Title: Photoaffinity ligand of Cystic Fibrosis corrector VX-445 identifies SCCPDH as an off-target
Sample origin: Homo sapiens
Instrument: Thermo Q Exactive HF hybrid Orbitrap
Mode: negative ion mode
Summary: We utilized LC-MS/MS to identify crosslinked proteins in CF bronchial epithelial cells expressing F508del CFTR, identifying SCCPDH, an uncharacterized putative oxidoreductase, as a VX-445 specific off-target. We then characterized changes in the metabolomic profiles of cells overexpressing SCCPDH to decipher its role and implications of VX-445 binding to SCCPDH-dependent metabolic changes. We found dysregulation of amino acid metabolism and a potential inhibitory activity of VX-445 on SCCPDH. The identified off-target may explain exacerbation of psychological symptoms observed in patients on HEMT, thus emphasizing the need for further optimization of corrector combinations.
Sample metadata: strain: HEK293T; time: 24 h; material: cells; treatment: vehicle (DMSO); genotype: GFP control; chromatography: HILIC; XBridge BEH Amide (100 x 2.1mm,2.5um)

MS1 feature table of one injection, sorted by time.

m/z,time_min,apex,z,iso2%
929.339,6.08,6.3e4,2,-
861.384,6.09,9.8e4,-,-
1042.149,6.09,6.6e4,-,-
316.936,6.09,2.5e4,-,-
929.371,6.09,9.7e4,1,-
895.345,6.09,8.2e4,2,-
1031.353,6.09,6.3e4,-,-
182.977,6.09,4.2e4,-,-
963.833,6.09,4.1e4,-,-
522.914,6.10,5.1e4,-,-
951.499,6.10,4.4e4,-,-
1031.319,6.10,3.8e4,-,-
1031.854,6.10,3.6e4,-,-
657.421,6.10,3.6e4,-,-
691.917,6.10,2.8e4,-,-
900.856,6.10,2.3e4,-,-
114.989,6.10,2.1e5,-,-
622.892,6.10,1.2e5,-,-
793.396,6.10,1.2e5,-,-
997.359,6.10,8.4e4,-,-
929.907,6.10,4.9e4,-,-
895.879,6.10,3.5e4,2,-
1030.818,6.11,1.3e5,-,-
759.402,6.11,9.7e4,-,-
997.326,6.11,6.0e4,-,-
793.899,6.11,5.1e4,-,-
997.859,6.11,3.7e4,-,-
934.348,6.11,3.6e4,-,-
84.991,6.11,2.7e4,-,-
996.824,6.11,2.2e5,-,-
962.830,6.11,1.7e5,-,-
793.364,6.11,1.1e5,-,-
827.391,6.11,1.0e5,-,-
725.376,6.11,9.6e4,1,-
759.370,6.11,8.4e4,2,-
657.956,6.11,7.7e4,-,-
861.919,6.11,6.3e4,-,-
691.415,6.11,6.1e4,-,-
997.157,6.11,4.8e4,-,-
963.867,6.11,3.8e4,-,-
